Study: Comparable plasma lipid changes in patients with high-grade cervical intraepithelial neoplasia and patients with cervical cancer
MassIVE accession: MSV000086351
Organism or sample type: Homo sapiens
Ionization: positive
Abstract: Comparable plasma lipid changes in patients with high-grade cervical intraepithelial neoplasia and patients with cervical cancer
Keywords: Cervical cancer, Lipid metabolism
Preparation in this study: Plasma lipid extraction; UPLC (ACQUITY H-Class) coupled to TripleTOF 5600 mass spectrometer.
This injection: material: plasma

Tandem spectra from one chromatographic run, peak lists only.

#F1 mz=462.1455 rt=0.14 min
data <- data.frame(moz = c(445.1213, 462.1470, 462.1409, 445.1302, 445.1362, 445.1123, 445.1034, 429.0968, 429.0792, 429.0675, 445.0945, 341.0128),
  height = c(100, 87, 80, 73, 60, 54, 46, 33, 27, 20, 20, 13))

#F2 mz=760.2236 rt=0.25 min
data <- data.frame(moz = c(760.2379, 760.4639, 760.4794, 760.4911, 760.2224, 760.4483, 760.4561, 760.2067, 760.2574, 760.4327, 760.5067, 760.1912, 760.2729, 760.5145, 760.3158, 760.3821, 760.5652, 760.6743),
  height = c(100, 84, 84, 73, 68, 54, 54, 38, 38, 27, 27, 16, 16, 16, 11, 11, 11, 11))

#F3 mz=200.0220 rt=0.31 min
data <- data.frame(moz = c(98.9740, 140.0018, 139.9984, 98.9769, 98.9797, 158.9968, 159.0343, 140.0101, 158.9933, 200.0189),
  height = c(100, 69, 63, 58, 58, 47, 37, 31, 31, 21))

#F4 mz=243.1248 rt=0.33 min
data <- data.frame(moz = c(187.1471, 113.0617, 113.0587, 243.1225, 187.1432, 159.1165, 184.0941),
  height = c(100, 69, 55, 55, 48, 28, 28))

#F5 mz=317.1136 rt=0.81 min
data <- data.frame(moz = c(317.1120, 256.9590, 256.9658, 300.2925, 257.9724),
  height = c(100, 25, 25, 19, 12))

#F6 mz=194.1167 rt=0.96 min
data <- data.frame(moz = c(194.1169, 135.0400, 58.0719, 107.0520, 134.0321, 135.0728, 137.9584, 149.0389, 149.1079, 149.9268, 152.0797, 158.0153, 162.1303, 175.9919, 176.1119, 177.0976, 177.1446),
  height = c(100, 11, 5, 5, 5, 5, 5, 5, 5, 5, 5, 5, 5, 5, 5, 5, 5))

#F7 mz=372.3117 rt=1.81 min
data <- data.frame(moz = c(372.3096, 372.3150, 355.1008, 57.0330),
  height = c(100, 58, 8, 3))

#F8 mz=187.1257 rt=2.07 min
data <- data.frame(moz = c(187.1253, 187.1292, 88.0271, 88.0218, 169.9672, 104.9960, 145.1028, 145.9226, 55.0625, 60.0860),
  height = c(100, 52, 19, 14, 14, 9, 9, 9, 5, 5))

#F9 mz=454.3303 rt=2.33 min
data <- data.frame(moz = c(454.3284, 437.3453, 85.0649, 104.1064, 127.0890, 189.1487, 198.2048, 219.1283, 227.1161, 250.2851, 271.2694, 283.1769, 287.9233, 295.9621, 311.1542, 332.8873, 353.1441, 353.2104),
  height = c(100, 9, 5, 5, 5, 5, 5, 5, 5, 5, 5, 5, 5, 5, 5, 5, 5, 5))

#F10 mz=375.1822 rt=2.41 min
data <- data.frame(moz = c(375.1811, 293.1787, 334.2116, 59.0646, 171.0173, 292.2094, 307.9778, 314.9019, 314.9270, 314.9922, 315.1753, 316.1593, 319.3680),
  height = c(100, 14, 9, 4, 4, 4, 4, 4, 4, 4, 4, 4, 4))

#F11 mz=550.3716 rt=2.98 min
data <- data.frame(moz = c(550.3773, 550.3706, 530.4086, 530.3923, 491.3089, 530.3826, 89.0592),
  height = c(100, 90, 20, 15, 10, 10, 5))

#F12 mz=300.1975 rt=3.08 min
data <- data.frame(moz = c(283.1750, 283.1798, 300.1997, 300.1948, 283.1655, 133.0850, 133.0915, 177.1126, 195.1201),
  height = c(100, 70, 55, 40, 35, 15, 15, 10, 10))

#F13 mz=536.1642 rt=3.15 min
data <- data.frame(moz = c(536.1656, 536.1722, 281.0501, 503.0961, 519.1371, 519.1306, 519.1500, 281.0454, 503.1119),
  height = c(100, 53, 14, 10, 10, 8, 8, 7, 6))

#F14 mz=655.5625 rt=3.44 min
data <- data.frame(moz = c(655.5624, 655.5696, 638.3060, 595.3511),
  height = c(100, 50, 17, 11))

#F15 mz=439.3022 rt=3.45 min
data <- data.frame(moz = c(439.3011, 439.3071, 379.2531, 380.2471, 421.2834, 285.2924, 321.2060, 379.1624, 422.3513),
  height = c(100, 72, 17, 17, 17, 11, 11, 11, 11))

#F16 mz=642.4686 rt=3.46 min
data <- data.frame(moz = c(642.4756, 642.4648, 584.4052, 584.4120, 584.4257, 584.4427, 584.3915, 59.0622, 583.4116),
  height = c(100, 89, 50, 44, 28, 28, 22, 11, 11))

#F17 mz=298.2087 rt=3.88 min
data <- data.frame(moz = c(248.2418, 266.2571, 266.2502, 256.9588, 280.2341, 263.1996, 281.2592),
  height = c(100, 100, 61, 39, 39, 20, 20))

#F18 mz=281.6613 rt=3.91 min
data <- data.frame(moz = c(240.0908, 69.0333),
  height = c(100, 50))

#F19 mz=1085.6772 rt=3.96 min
data <- data.frame(moz = c(1085.6643, 1085.6875, 1085.6782, 562.3239, 104.1051, 930.7393, 1002.7728, 1014.0748, 1023.7939, 1024.9380, 1034.1863, 1045.8737),
  height = c(100, 62, 62, 9, 5, 5, 5, 5, 5, 5, 5, 5))

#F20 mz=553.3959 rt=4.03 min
data <- data.frame(moz = c(553.4034, 553.3934, 517.4556),
  height = c(100, 80, 10))

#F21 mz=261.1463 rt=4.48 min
data <- data.frame(moz = c(149.0266, 56.0505, 59.0677, 172.9385, 176.0272, 177.0748, 179.0014, 197.1321, 200.9633),
  height = c(100, 50, 50, 50, 50, 50, 50, 50, 50))

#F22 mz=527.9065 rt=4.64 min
data <- data.frame(moz = c(527.9017, 527.9082, 519.3856, 519.3921, 519.3985, 519.3760, 470.1111, 519.9042),
  height = c(100, 49, 28, 20, 20, 8, 5, 5))

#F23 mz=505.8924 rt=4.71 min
data <- data.frame(moz = c(505.8998, 505.8903, 497.3811, 497.3653, 497.8854, 59.0700),
  height = c(100, 95, 30, 20, 10, 5))

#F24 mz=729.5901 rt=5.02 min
data <- data.frame(moz = c(729.5848, 729.5924, 76.9094, 133.0913, 667.7331),
  height = c(100, 61, 2, 2, 2))

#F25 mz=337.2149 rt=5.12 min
data <- data.frame(moz = c(337.2108, 337.2160, 59.0642, 59.0599, 59.0718, 279.0875),
  height = c(100, 75, 50, 36, 18, 7))

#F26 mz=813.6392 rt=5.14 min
data <- data.frame(moz = c(813.6491, 813.6330, 813.6411, 617.0994, 647.8005, 711.4346, 725.9262),
  height = c(100, 89, 89, 5, 5, 5, 5))

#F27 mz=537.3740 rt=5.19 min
data <- data.frame(moz = c(537.3709, 537.3807, 520.1555, 520.1265, 521.1484, 281.0455),
  height = c(100, 67, 41, 25, 25, 16))

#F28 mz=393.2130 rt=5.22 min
data <- data.frame(moz = c(150.0266, 393.2161, 113.1336, 149.0246, 150.0301, 151.0321, 149.0194, 150.0214, 167.0308, 168.0384, 169.0363, 281.1664, 115.1397),
  height = c(100, 100, 80, 80, 80, 80, 61, 61, 61, 61, 61, 61, 39))

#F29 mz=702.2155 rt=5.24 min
data <- data.frame(moz = c(702.2082, 702.2157, 371.1025, 445.1116, 355.0739, 429.0785, 667.1778),
  height = c(100, 67, 12, 12, 8, 8, 8))

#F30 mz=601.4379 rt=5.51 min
data <- data.frame(moz = c(601.4314, 601.4418, 592.9481, 157.0804, 188.1434),
  height = c(100, 95, 9, 5, 5))

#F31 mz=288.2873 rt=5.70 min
data <- data.frame(moz = c(288.2877, 271.2600, 271.2693, 271.2646, 271.2530, 271.2902, 59.0676),
  height = c(100, 60, 50, 40, 25, 10, 5))

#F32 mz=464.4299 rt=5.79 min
data <- data.frame(moz = c(464.4314, 447.4141, 447.4021, 447.4081, 447.3902, 447.1153, 74.0992, 431.1015, 447.1332, 343.0225),
  height = c(100, 83, 67, 61, 33, 28, 22, 22, 22, 17))

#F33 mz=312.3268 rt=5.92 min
data <- data.frame(moz = c(263.2357, 312.3261, 263.2403, 295.2667, 263.2288, 295.2594, 245.2252, 295.2545, 229.1171),
  height = c(100, 100, 86, 86, 58, 58, 44, 44, 28))

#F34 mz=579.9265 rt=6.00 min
data <- data.frame(moz = c(580.4186, 580.4118, 579.9183, 579.9354, 580.3914, 579.6938, 579.8979, 580.0817, 580.1157, 580.2246, 580.3131),
  height = c(100, 50, 23, 18, 14, 9, 9, 4, 4, 4, 4))

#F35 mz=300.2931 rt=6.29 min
data <- data.frame(moz = c(283.1764, 283.1693, 283.1836, 283.1883, 283.1954, 133.0845, 177.1044, 177.1176, 240.9912, 283.2145, 60.0674),
  height = c(100, 75, 38, 21, 17, 13, 8, 8, 8, 8, 4))

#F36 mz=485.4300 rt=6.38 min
data <- data.frame(moz = c(485.4320, 485.4258, 59.0643, 59.0740, 237.1902, 266.1785, 311.2888, 312.8937, 365.2526, 385.2803, 403.3218, 412.1574),
  height = c(100, 64, 18, 4, 4, 4, 4, 4, 4, 4, 4, 4))

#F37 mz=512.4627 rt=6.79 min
data <- data.frame(moz = c(512.4698, 512.4603, 88.1108),
  height = c(100, 95, 5))

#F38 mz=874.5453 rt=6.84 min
data <- data.frame(moz = c(874.5474, 597.4899, 874.5349, 874.5557, 857.5168, 597.5107, 597.4968, 857.5002, 857.5375, 597.4623, 598.4781),
  height = c(100, 50, 50, 45, 33, 28, 22, 22, 17, 11, 11))

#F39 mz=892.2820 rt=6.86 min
data <- data.frame(moz = c(892.2725, 892.2893, 59.0642),
  height = c(100, 99, 6))

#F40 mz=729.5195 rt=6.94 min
data <- data.frame(moz = c(729.5135, 729.5287, 184.0670),
  height = c(100, 50, 4))

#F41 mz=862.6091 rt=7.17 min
data <- data.frame(moz = c(804.5458, 862.6093, 804.5338, 862.5968, 804.5538, 862.6217, 804.5658, 804.5858, 804.5097),
  height = c(100, 92, 88, 88, 80, 68, 52, 20, 16))

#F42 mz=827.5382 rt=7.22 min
data <- data.frame(moz = c(827.5321, 827.5402, 827.5483, 805.5692, 805.5572, 184.0686),
  height = c(100, 63, 55, 7, 5, 2))

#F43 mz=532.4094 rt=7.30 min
data <- data.frame(moz = c(532.4141, 515.4297, 59.0633, 119.0506, 371.1520, 376.2047, 385.0363, 410.2779, 426.7993, 429.8432, 431.9109, 444.9810, 447.0339, 449.2562),
  height = c(100, 16, 8, 8, 8, 8, 8, 8, 8, 8, 8, 8, 8, 8))

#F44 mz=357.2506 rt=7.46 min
data <- data.frame(moz = c(357.2497, 357.2550, 59.0631, 250.1885, 297.2756, 348.2355),
  height = c(100, 55, 11, 11, 11, 11))

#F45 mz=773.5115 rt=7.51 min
data <- data.frame(moz = c(773.5223, 773.5027, 773.4830, 773.5145, 773.4948, 773.5302, 773.5538, 773.6088, 773.5459, 773.5970, 773.6323, 773.5616, 773.5734, 773.5852, 773.2433, 773.3180, 773.4555),
  height = c(100, 87, 80, 72, 50, 38, 37, 33, 31, 24, 21, 15, 12, 9, 6, 6, 6))

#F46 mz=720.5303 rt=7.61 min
data <- data.frame(moz = c(720.5303, 701.5500, 701.5650, 701.5725, 701.5350, 701.5837, 184.0764),
  height = c(100, 41, 36, 31, 18, 18, 9))

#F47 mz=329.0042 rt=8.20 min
data <- data.frame(moz = c(329.0028, 174.9917, 252.9920, 252.9987, 98.9839, 174.9974, 250.9981, 176.9898, 250.9936, 176.9936, 174.9843, 176.9823),
  height = c(100, 46, 38, 38, 25, 25, 25, 21, 21, 17, 13, 13))

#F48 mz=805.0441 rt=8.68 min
data <- data.frame(moz = c(747.5627, 805.0353),
  height = c(100, 100))

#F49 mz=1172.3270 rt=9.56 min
data <- data.frame(moz = c(1172.3314, 1172.3218, 1172.3121, 820.5923, 780.5388, 781.5695),
  height = c(100, 75, 65, 14, 11, 11))

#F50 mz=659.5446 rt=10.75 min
data <- data.frame(moz = c(659.5452, 642.5189, 339.2911, 340.2860, 642.5010, 642.5297, 624.4896, 650.9664, 651.4675),
  height = c(100, 25, 19, 19, 19, 19, 12, 12, 12))

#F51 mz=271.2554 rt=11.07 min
data <- data.frame(moz = c(271.2586, 57.0784, 57.0826, 119.0743, 126.1371, 127.0719, 131.1123, 141.0912, 254.1407),
  height = c(100, 5, 5, 5, 5, 5, 5, 5, 5))

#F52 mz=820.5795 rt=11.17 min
data <- data.frame(moz = c(820.5763, 762.5804, 762.5961, 762.5688, 762.6039, 808.5757, 808.5596),
  height = c(100, 62, 62, 56, 51, 39, 28))

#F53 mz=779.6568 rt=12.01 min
data <- data.frame(moz = c(721.5928, 721.5852, 721.6003, 779.6580, 721.5738, 779.6501, 721.5624),
  height = c(100, 94, 87, 84, 81, 73, 54))

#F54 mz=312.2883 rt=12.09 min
data <- data.frame(moz = c(312.2875, 312.2924, 263.2322, 263.2391, 295.2582, 245.2174, 263.2460, 295.2485, 81.0707, 263.2208, 295.1465),
  height = c(100, 77, 21, 18, 15, 9, 9, 9, 6, 6, 6))

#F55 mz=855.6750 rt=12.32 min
data <- data.frame(moz = c(797.6133, 797.6213, 855.6660, 855.6826, 797.6013, 797.6332, 797.6452, 797.5894, 796.6280),
  height = c(100, 91, 80, 77, 76, 70, 51, 30, 15))

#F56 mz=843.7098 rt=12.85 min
data <- data.frame(moz = c(785.6489, 843.7112, 843.6989, 785.6608, 785.6212, 785.6292, 785.6766, 750.6626),
  height = c(100, 82, 70, 67, 54, 46, 33, 8))

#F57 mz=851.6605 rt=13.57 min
data <- data.frame(moz = c(851.6570, 849.0078, 422.2498, 799.8928, 809.5159),
  height = c(100, 13, 6, 6, 6))

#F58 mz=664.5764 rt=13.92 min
data <- data.frame(moz = c(664.5725, 664.5834, 629.5342, 629.5484, 629.5200, 629.5590, 339.2986, 367.3218, 647.5530, 337.2742),
  height = c(100, 71, 21, 21, 17, 17, 13, 13, 13, 8))

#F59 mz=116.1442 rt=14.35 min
data <- data.frame(moz = c(116.1425, 74.0992, 72.0845),
  height = c(100, 13, 1))

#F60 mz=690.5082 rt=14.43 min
data <- data.frame(moz = c(690.4999, 690.5148, 59.0635, 59.0678),
  height = c(100, 55, 34, 22))

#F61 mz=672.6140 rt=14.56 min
data <- data.frame(moz = c(672.6226, 672.6116, 672.6043, 59.0633, 257.1849, 613.3906),
  height = c(100, 92, 68, 4, 4, 4))

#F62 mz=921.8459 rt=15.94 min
data <- data.frame(moz = c(921.8665, 921.8536, 921.8365, 921.8794, 921.8193, 921.8880, 921.8965, 921.6907, 921.7036, 921.7850, 921.7722, 921.7121, 921.7550, 921.8065, 922.0167, 921.6735),
  height = c(100, 79, 67, 62, 37, 33, 33, 32, 32, 28, 24, 16, 16, 16, 16, 12))

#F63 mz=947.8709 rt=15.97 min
data <- data.frame(moz = c(947.8615, 947.8789, 59.0666),
  height = c(100, 75, 6))

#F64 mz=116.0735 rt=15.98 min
data <- data.frame(moz = c(74.0984, 72.0812, 58.0667),
  height = c(100, 6, 3))

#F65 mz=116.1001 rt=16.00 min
data <- data.frame(moz = c(74.0991, 72.0819),
  height = c(100, 5))

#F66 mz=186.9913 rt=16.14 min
data <- data.frame(moz = c(186.9921, 169.9673, 169.9618, 169.9728, 127.9552, 145.0961, 88.0194, 104.9919, 104.9948, 88.0313),
  height = c(100, 78, 61, 26, 17, 17, 13, 13, 13, 9))

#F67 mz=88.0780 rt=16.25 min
data <- data.frame(moz = c(88.1136, 88.1122, 88.1149, 88.1109, 88.1162),
  height = c(100, 75, 47, 30, 17))

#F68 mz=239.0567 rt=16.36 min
data <- data.frame(moz = c(179.0280, 179.0223, 239.0567, 137.9998, 137.9965, 180.9957, 161.9988, 133.0866),
  height = c(100, 88, 47, 40, 33, 33, 20, 18))

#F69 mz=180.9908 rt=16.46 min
data <- data.frame(moz = c(139.9983, 180.9914, 122.9764, 163.9934, 139.9949, 140.0033, 122.9843, 122.9670, 139.9665, 163.9680),
  height = c(100, 100, 80, 70, 60, 60, 50, 40, 30, 30))

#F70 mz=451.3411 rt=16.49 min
data <- data.frame(moz = c(451.3363, 59.0611, 60.0697, 139.1437, 181.0142, 186.9918, 204.0936, 241.0022, 244.9577, 250.9579, 274.8996, 297.0954, 301.1517, 347.9482),
  height = c(100, 28, 17, 5, 5, 5, 5, 5, 5, 5, 5, 5, 5, 5))

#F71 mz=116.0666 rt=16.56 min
data <- data.frame(moz = c(74.0995, 72.0835),
  height = c(100, 5))

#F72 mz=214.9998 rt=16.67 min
data <- data.frame(moz = c(215.0023, 59.0654, 59.0698, 127.0792, 127.1127, 131.0761, 156.9493, 157.0254, 173.0926),
  height = c(100, 37, 26, 10, 10, 10, 10, 10, 10))

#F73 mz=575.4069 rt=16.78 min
data <- data.frame(moz = c(575.4794, 575.4692, 575.4116, 575.4251, 575.4590, 575.4014, 575.5031, 575.2489, 575.3946, 575.4489, 575.4319, 575.4387, 575.2387, 575.2557, 575.2692, 575.2760, 575.3709),
  height = c(100, 89, 84, 66, 61, 50, 50, 45, 45, 45, 39, 34, 28, 28, 28, 28, 28))

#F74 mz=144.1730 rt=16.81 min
data <- data.frame(moz = c(144.1715, 144.1766, 102.0919, 102.0948, 60.0500, 102.0890, 59.0610, 60.0555, 74.1004, 102.0848, 115.9842),
  height = c(100, 88, 24, 24, 18, 18, 11, 11, 11, 11, 11))
